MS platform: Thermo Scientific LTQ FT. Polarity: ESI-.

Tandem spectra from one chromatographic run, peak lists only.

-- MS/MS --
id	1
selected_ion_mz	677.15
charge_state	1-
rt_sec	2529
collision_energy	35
298.99|2%
352.97|1%
496.90|6%
497.98|1%
515.02|100%
516.02|26%
630.27|1%

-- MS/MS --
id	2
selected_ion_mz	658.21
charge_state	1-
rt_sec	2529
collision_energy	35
271.02|16%
272.04|3%
306.10|8%
342.05|2%
385.88|7%
589.70|3%
599.33|100%
611.88|2%
612.98|3%
640.16|4%

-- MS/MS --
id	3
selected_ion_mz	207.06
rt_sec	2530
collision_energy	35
73.96|19%
83.92|2%
134.01|4%
160.98|45%
162.87|12%
163.83|2%
173.00|100%
174.05|15%
188.91|13%
206.97|2%

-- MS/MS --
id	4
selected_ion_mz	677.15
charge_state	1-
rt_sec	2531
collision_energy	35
299.06|1%
353.07|1%
496.99|5%
514.97|100%
516.03|25%
630.80|1%

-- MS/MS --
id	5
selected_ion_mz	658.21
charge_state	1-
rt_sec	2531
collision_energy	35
270.98|10%
272.31|2%
306.00|8%
342.13|2%
386.03|7%
589.79|2%
599.30|100%
611.17|2%
613.04|2%
639.38|2%

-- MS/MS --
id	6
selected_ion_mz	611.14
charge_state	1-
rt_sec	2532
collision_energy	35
287.02|49%
301.08|9%
322.99|35%
449.02|100%
450.04|21%
485.07|10%
542.93|7%
564.98|14%
567.06|7%
588.02|42%

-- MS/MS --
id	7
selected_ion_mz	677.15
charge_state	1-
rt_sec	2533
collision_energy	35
299.15|1%
353.08|2%
496.94|5%
515.01|100%
516.05|25%
631.07|1%

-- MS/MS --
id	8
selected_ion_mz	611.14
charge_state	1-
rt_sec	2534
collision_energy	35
287.03|49%
288.15|10%
300.89|17%
322.98|45%
448.99|100%
450.13|14%
485.00|9%
541.22|6%
567.03|11%
588.12|39%

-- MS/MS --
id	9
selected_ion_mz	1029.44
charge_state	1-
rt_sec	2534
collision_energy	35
619.26|23%
659.23|19%
661.26|26%
823.08|16%
865.13|12%
965.03|14%
966.88|20%
983.11|72%
984.12|42%
985.10|100%

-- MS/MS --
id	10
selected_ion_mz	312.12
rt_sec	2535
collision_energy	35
134.49|10%
135.10|37%
148.02|10%
176.08|14%
177.02|13%
177.94|100%
242.78|18%
270.00|14%
296.99|71%
298.09|12%

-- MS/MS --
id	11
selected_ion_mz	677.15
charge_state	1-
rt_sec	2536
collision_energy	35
298.93|1%
317.11|1%
353.15|2%
496.86|5%
515.00|100%
516.13|28%

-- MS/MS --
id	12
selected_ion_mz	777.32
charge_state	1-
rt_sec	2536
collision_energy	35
286.99|2%
613.26|4%
614.36|2%
615.10|4%
728.97|1%
729.93|2%
731.13|4%
733.21|100%
734.27|11%

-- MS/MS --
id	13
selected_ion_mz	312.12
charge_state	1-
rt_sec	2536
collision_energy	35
135.03|52%
147.99|11%
176.01|11%
176.95|15%
177.97|100%
179.13|10%
242.80|12%
270.11|12%
297.02|77%
298.12|16%

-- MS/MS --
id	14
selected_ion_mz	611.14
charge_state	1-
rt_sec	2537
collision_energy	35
286.95|68%
287.99|10%
301.09|22%
323.01|54%
324.01|12%
449.01|100%
449.98|21%
484.95|9%
541.21|12%
587.96|27%

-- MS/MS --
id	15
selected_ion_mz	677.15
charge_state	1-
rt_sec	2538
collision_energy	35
299.14|1%
353.00|2%
496.92|5%
498.08|1%
515.02|100%
516.10|25%
631.02|1%
657.16|1%

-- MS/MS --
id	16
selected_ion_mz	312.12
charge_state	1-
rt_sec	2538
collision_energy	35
134.91|53%
148.02|11%
175.95|12%
176.98|12%
177.99|100%
178.99|10%
242.91|8%
270.17|10%
297.05|72%
298.07|15%

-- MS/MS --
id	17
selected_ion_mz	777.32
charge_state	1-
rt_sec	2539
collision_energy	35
287.06|1%
613.16|2%
615.18|4%
730.02|1%
731.20|3%
733.15|100%
734.24|12%

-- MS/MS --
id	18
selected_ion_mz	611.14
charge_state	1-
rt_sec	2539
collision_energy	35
287.09|54%
288.02|15%
301.03|16%
323.08|61%
449.01|100%
450.08|18%
484.98|11%
567.25|13%
587.84|21%
591.34|12%

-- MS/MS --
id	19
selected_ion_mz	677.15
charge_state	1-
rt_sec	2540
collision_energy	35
353.06|2%
496.96|5%
514.98|100%
516.00|24%
631.08|1%

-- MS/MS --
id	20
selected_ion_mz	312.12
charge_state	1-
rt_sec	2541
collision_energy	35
134.98|48%
148.04|10%
176.00|18%
176.94|16%
177.94|100%
178.97|8%
242.77|8%
270.06|12%
296.99|70%
298.08|11%

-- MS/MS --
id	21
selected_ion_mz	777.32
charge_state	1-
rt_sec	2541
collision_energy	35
271.02|1%
287.11|2%
613.12|2%
614.28|1%
615.14|5%
654.29|1%
730.06|2%
731.02|5%
733.18|100%
734.24|12%

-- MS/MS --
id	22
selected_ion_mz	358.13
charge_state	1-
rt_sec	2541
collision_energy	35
268.80|1%
288.81|38%
289.90|2%
290.88|6%
298.94|2%
300.91|1%
311.02|3%
312.06|100%
312.86|4%
340.98|3%

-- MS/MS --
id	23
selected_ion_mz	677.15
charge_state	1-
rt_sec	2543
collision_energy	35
352.96|1%
496.90|6%
515.09|100%
516.13|20%

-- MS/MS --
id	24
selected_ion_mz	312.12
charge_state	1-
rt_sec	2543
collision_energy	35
135.00|50%
148.09|14%
175.99|11%
176.94|12%
177.91|100%
179.03|8%
253.04|6%
270.14|12%
297.03|72%
298.11|17%

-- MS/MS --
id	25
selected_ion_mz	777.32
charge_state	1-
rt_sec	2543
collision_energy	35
613.23|2%
615.16|7%
654.96|2%
687.18|2%
730.03|3%
730.96|4%
731.82|3%
733.18|100%
734.26|14%
753.48|2%

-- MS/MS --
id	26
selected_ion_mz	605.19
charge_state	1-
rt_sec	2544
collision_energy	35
271.06|100%
272.01|12%
287.04|43%
317.09|17%
333.11|11%
440.93|6%
543.21|16%
557.78|7%
559.07|11%
561.12|13%

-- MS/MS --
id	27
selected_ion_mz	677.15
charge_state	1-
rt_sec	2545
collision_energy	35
299.02|2%
353.07|2%
496.96|5%
497.97|1%
514.99|100%
516.00|25%

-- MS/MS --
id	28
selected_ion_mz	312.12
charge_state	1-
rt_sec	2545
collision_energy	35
134.99|55%
147.92|11%
175.96|14%
176.97|16%
177.97|100%
242.93|10%
253.13|7%
270.11|11%
297.00|85%
298.07|15%

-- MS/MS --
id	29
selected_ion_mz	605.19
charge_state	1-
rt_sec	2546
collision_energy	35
188.97|4%
271.01|100%
272.09|13%
287.10|18%
317.06|13%
333.15|13%
543.07|8%
559.07|3%
561.34|9%
584.96|4%

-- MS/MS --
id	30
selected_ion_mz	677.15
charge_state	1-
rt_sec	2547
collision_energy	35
298.95|1%
353.06|2%
496.99|6%
514.98|100%
516.01|24%
